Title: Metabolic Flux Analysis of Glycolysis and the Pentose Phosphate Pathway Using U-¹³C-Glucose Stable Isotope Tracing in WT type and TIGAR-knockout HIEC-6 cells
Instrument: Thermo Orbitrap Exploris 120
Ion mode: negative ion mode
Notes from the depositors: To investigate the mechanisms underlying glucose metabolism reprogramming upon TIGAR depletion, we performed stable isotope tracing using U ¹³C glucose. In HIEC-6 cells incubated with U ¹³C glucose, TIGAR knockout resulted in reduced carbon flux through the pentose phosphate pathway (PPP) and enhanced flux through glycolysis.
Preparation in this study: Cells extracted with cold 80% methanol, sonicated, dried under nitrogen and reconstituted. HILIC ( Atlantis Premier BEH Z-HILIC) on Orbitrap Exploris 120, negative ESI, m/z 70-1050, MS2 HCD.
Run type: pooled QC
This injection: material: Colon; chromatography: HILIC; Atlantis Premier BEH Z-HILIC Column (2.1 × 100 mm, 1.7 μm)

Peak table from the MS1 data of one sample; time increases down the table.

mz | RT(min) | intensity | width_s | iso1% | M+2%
136.8917 | 7.46 | 6.9e5 | 2 | - | -
135.8948 | 7.46 | 2.8e5 | 3 | 7 | -
242.8728 | 7.46 | 2.2e5 | 19 | - | -
168.9894 | 7.46 | 7.9e5 | 3 | - | -
217.8539 | 7.47 | 2.2e5 | 53 | - | -
212.0750 | 7.47 | 1.9e5 | 95 | - | -
177.9031 | 7.47 | 2.6e5 | 4 | - | -
176.8953 | 7.48 | 8.1e5 | 4 | - | -
114.9341 | 7.48 | 5.9e5 | 3 | - | -
240.8708 | 7.48 | 5.4e5 | 20 | - | -
118.9269 | 7.48 | 3.4e5 | 5 | - | -
145.0982 | 7.48 | 3.6e5 | 1 | - | -
234.8722 | 7.48 | 3.3e5 | 17 | - | -
294.8311 | 7.48 | 3.1e5 | 51 | 30 | -
162.8934 | 7.48 | 2.0e5 | 17 | - | -
192.9114 | 7.49 | 1.0e6 | 1 | - | -
73.0295 | 7.49 | 2.0e5 | 24 | - | -
145.0983 | 7.50 | 3.2e5 | 2 | - | -
117.9287 | 7.50 | 1.2e6 | 3 | - | -
168.9894 | 7.50 | 8.0e5 | 2 | - | -
192.9114 | 7.51 | 9.6e5 | 2 | - | -
112.0517 | 7.52 | 1.9e5 | 3 | - | -
136.8917 | 7.52 | 6.5e5 | 4 | - | -
168.9894 | 7.54 | 7.4e5 | 2 | - | -
141.0169 | 7.54 | 1.4e6 | 15 | - | -
176.8953 | 7.54 | 7.5e5 | 2 | - | -
99.9257 | 7.54 | 2.3e5 | 4 | - | -
136.8917 | 7.55 | 6.2e5 | 2 | - | -
154.9474 | 7.55 | 3.0e5 | 2 | - | -
236.9528 | 7.56 | 6.4e5 | 5 | - | -
114.9341 | 7.56 | 5.6e5 | 5 | - | -
118.9269 | 7.56 | 3.1e5 | 3 | - | -
78.9590 | 7.57 | 2.3e5 | 7 | - | -
117.9287 | 7.58 | 1.3e6 | 4 | - | -
192.9114 | 7.58 | 9.7e5 | 4 | - | -
176.8953 | 7.58 | 6.8e5 | 2 | - | -
114.9341 | 7.58 | 5.8e5 | 1 | - | -
118.9269 | 7.58 | 3.5e5 | 2 | - | -
135.8948 | 7.58 | 2.5e5 | 11 | - | -
99.9257 | 7.58 | 2.4e5 | 5 | - | -
73.0295 | 7.58 | 1.9e5 | 9 | - | -
145.0983 | 7.59 | 2.4e5 | 10 | - | -
176.8953 | 7.60 | 7.3e5 | 2 | - | -
114.9341 | 7.61 | 5.6e5 | 3 | - | -
234.9758 | 7.61 | 1.6e6 | 10 | - | -
136.8917 | 7.61 | 6.6e5 | 4 | - | -
136.8917 | 7.63 | 6.6e5 | 2 | - | -
154.9474 | 7.63 | 3.0e5 | 7 | - | -
118.9269 | 7.63 | 3.5e5 | 5 | - | -
78.9590 | 7.64 | 2.3e5 | 5 | - | -
168.9894 | 7.64 | 8.4e5 | 7 | - | -
136.8917 | 7.64 | 5.9e5 | 1 | - | -
112.0517 | 7.64 | 1.9e5 | 7 | - | -
117.9287 | 7.65 | 1.3e6 | 5 | - | -
114.9341 | 7.65 | 5.9e5 | 2 | - | -
96.9696 | 7.66 | 2.9e5 | 9 | - | -
192.9114 | 7.66 | 8.8e5 | 1 | - | -
99.9257 | 7.66 | 2.4e5 | 2 | - | -
112.0516 | 7.66 | 2.1e5 | 2 | - | -
168.9894 | 7.67 | 8.0e5 | 2 | - | -
101.0608 | 7.68 | 2.2e5 | 110 | - | -
192.9114 | 7.70 | 8.6e5 | 2 | - | -
99.9257 | 7.70 | 2.2e5 | 2 | - | -
154.9474 | 7.70 | 2.5e5 | 1 | - | -
234.9758 | 7.71 | 1.6e6 | 12 | - | -
73.0295 | 7.71 | 1.9e5 | 2 | - | -
117.9287 | 7.72 | 1.3e6 | 4 | - | -
118.9269 | 7.72 | 3.1e5 | 3 | - | -
118.9269 | 7.75 | 3.2e5 | 1 | - | -
154.9474 | 7.75 | 2.7e5 | 3 | - | -
73.0295 | 7.75 | 2.0e5 | 4 | - | -
114.9341 | 7.75 | 5.4e5 | 5 | - | -
192.9114 | 7.75 | 8.4e5 | 7 | - | -
136.8917 | 7.75 | 6.7e5 | 4 | - | -
176.8953 | 7.75 | 6.3e5 | 4 | - | -
114.9342 | 7.76 | 5.6e5 | 2 | - | -
118.9269 | 7.77 | 2.8e5 | 2 | - | -
212.0751 | 7.78 | 2.2e5 | 5 | 14 | -
112.0516 | 7.78 | 1.9e5 | 5 | - | -
117.9287 | 7.79 | 1.2e6 | 2 | - | -
99.9257 | 7.79 | 2.4e5 | 15 | - | -
98.9490 | 7.79 | 1.9e5 | 19 | - | -
141.0169 | 7.80 | 1.5e6 | 38 | - | -
118.9269 | 7.80 | 2.9e5 | 4 | - | -
96.9696 | 7.80 | 2.6e5 | 10 | - | -
135.8948 | 7.80 | 2.3e5 | 11 | - | -
176.8953 | 7.81 | 6.0e5 | 5 | - | -
191.9839 | 7.81 | 2.2e5 | 2 | - | -
136.8917 | 7.82 | 6.5e5 | 2 | - | -
236.9528 | 7.82 | 5.6e5 | 5 | - | -
114.9341 | 7.82 | 5.5e5 | 4 | - | -
158.9391 | 7.82 | 4.9e5 | 37 | - | -
154.9474 | 7.82 | 2.6e5 | 7 | - | -
192.9114 | 7.83 | 7.9e5 | 3 | - | -
101.0608 | 7.83 | 1.9e5 | 5 | - | -
117.9287 | 7.84 | 1.2e6 | 3 | - | -
168.9894 | 7.85 | 8.2e5 | 10 | - | -
114.9343 | 7.86 | 5.1e5 | 2 | - | -
212.0750 | 7.87 | 2.0e5 | 12 | - | -
117.9287 | 7.89 | 1.2e6 | 2 | - | -
114.9341 | 7.89 | 5.2e5 | 4 | - | -
118.9269 | 7.89 | 2.9e5 | 2 | - | -
101.0608 | 7.89 | 2.2e5 | 4 | - | -
154.9474 | 7.90 | 2.6e5 | 3 | - | -
176.8953 | 7.92 | 5.0e5 | 2 | - | -
118.9269 | 7.92 | 2.9e5 | 5 | - | -
172.9579 | 7.93 | 2.0e5 | 23 | - | -
192.9114 | 7.94 | 6.7e5 | 3 | - | -
168.9893 | 7.94 | 8.2e5 | 3 | - | -
112.0516 | 7.94 | 1.9e5 | 6 | - | -
117.9287 | 7.96 | 1.2e6 | 2 | - | -
168.9894 | 7.96 | 7.8e5 | 1 | - | -
136.8917 | 7.97 | 6.0e5 | 6 | - | -
143.9914 | 7.97 | 2.1e5 | 33 | - | -
101.0608 | 7.97 | 2.3e5 | 22 | - | -
154.9474 | 7.98 | 2.8e5 | 6 | - | -
73.0295 | 7.98 | 2.1e5 | 12 | - | -
192.9114 | 7.99 | 6.8e5 | 3 | - | -
176.8953 | 7.99 | 5.1e5 | 4 | - | -
168.9894 | 7.99 | 8.3e5 | 2 | - | -
114.9341 | 7.99 | 5.2e5 | 3 | - | -
96.9696 | 7.99 | 2.1e5 | 7 | - | -
73.0295 | 8.01 | 2.1e5 | 5 | - | -
143.9914 | 8.01 | 2.1e5 | 2 | - | -
114.9340 | 8.02 | 4.1e5 | 1 | - | -
191.9839 | 8.02 | 2.2e5 | 12 | - | -
209.1547 | 8.02 | 1.9e5 | 23 | - | -
176.8953 | 8.03 | 4.9e5 | 3 | - | -
117.9287 | 8.03 | 1.2e6 | 3 | - | -
136.8917 | 8.03 | 6.1e5 | 3 | - | -
118.9269 | 8.03 | 2.9e5 | 5 | - | -
114.9341 | 8.05 | 5.0e5 | 2 | - | -
117.9287 | 8.06 | 1.1e6 | 1 | - | -
134.8947 | 8.07 | 1.8e6 | 1 | - | -
136.8917 | 8.07 | 5.8e5 | 1 | - | -
176.8953 | 8.07 | 4.6e5 | 2 | - | -
118.9269 | 8.08 | 3.1e5 | 3 | - | -
96.9696 | 8.08 | 2.0e5 | 4 | - | -
143.9914 | 8.09 | 2.4e5 | 5 | - | -
117.9287 | 8.10 | 1.1e6 | 14 | - | -
172.9579 | 8.11 | 1.9e5 | 6 | - | -
112.0517 | 8.11 | 1.9e5 | 10 | - | -
168.9894 | 8.12 | 8.7e5 | 4 | - | -
114.9341 | 8.12 | 5.4e5 | 4 | - | -
135.8948 | 8.12 | 2.4e5 | 10 | 7 | -
136.8919 | 8.12 | 6.2e5 | 3 | - | -
143.9914 | 8.12 | 2.4e5 | 3 | - | -
118.9269 | 8.14 | 2.9e5 | 6 | - | -
73.0295 | 8.14 | 2.1e5 | 8 | - | -
114.9343 | 8.14 | 4.3e5 | 2 | - | -
168.9894 | 8.16 | 8.6e5 | 4 | - | -
143.9914 | 8.16 | 2.5e5 | 2 | - | -
136.8917 | 8.17 | 6.7e5 | 9 | - | -
112.0517 | 8.17 | 1.9e5 | 4 | - | -
176.8953 | 8.17 | 4.0e5 | 7 | - | -
154.9474 | 8.18 | 2.5e5 | 7 | - | -
135.8948 | 8.19 | 2.3e5 | 3 | - | -
209.1547 | 8.21 | 2.1e5 | 21 | - | -
168.9893 | 8.22 | 8.6e5 | 1 | - | -
141.0169 | 8.22 | 1.4e6 | 2 | - | -
229.9298 | 8.23 | 1.9e5 | 129 | - | -
112.0516 | 8.24 | 1.9e5 | 3 | - | -
141.0169 | 8.24 | 1.4e6 | 9 | - | -
143.9915 | 8.24 | 2.6e5 | 2 | - | -
118.9269 | 8.25 | 2.9e5 | 4 | - | -
146.9660 | 8.25 | 1.9e5 | 23 | - | -
168.9894 | 8.26 | 9.5e5 | 3 | - | -
212.0751 | 8.26 | 2.3e5 | 18 | - | -
112.0516 | 8.26 | 2.0e5 | 1 | - | -
168.9894 | 8.28 | 9.1e5 | 1 | - | -
236.9528 | 8.29 | 4.4e5 | 38 | - | -
118.9269 | 8.29 | 3.0e5 | 2 | - | -
135.8948 | 8.29 | 2.3e5 | 2 | 7 | -
146.9660 | 8.29 | 2.1e5 | 2 | - | -
112.0516 | 8.30 | 1.9e5 | 2 | - | -
168.9893 | 8.31 | 9.1e5 | 1 | - | -
158.9391 | 8.31 | 5.6e5 | 33 | - | -
154.9474 | 8.31 | 2.5e5 | 4 | - | -
114.9340 | 8.31 | 4.6e5 | 2 | - | -
118.9269 | 8.32 | 2.8e5 | 4 | - | -
114.9341 | 8.33 | 5.0e5 | 4 | - | -
101.0608 | 8.33 | 2.2e5 | 5 | - | -
136.8917 | 8.34 | 6.0e5 | 4 | - | -
117.9287 | 8.35 | 1.0e6 | 2 | - | -
168.9894 | 8.35 | 9.0e5 | 2 | - | -
146.9659 | 8.36 | 2.1e5 | 3 | - | -
154.9474 | 8.36 | 2.5e5 | 3 | - | -
73.0295 | 8.36 | 2.1e5 | 7 | - | -
114.9341 | 8.37 | 4.8e5 | 1 | - | -
136.8917 | 8.38 | 6.1e5 | 3 | - | -
101.0608 | 8.38 | 2.2e5 | 4 | 10 | -
146.9660 | 8.38 | 2.1e5 | 2 | - | -
172.9579 | 8.38 | 2.0e5 | 13 | - | -
119.9470 | 8.38 | 1.9e5 | 8 | - | -
168.9894 | 8.39 | 9.0e5 | 2 | - | -
117.9287 | 8.40 | 1.0e6 | 4 | - | -
114.9341 | 8.40 | 4.7e5 | 3 | - | -
135.8948 | 8.40 | 2.3e5 | 5 | - | -
141.0169 | 8.41 | 1.3e6 | 31 | - | -
146.9659 | 8.41 | 2.5e5 | 2 | - | -
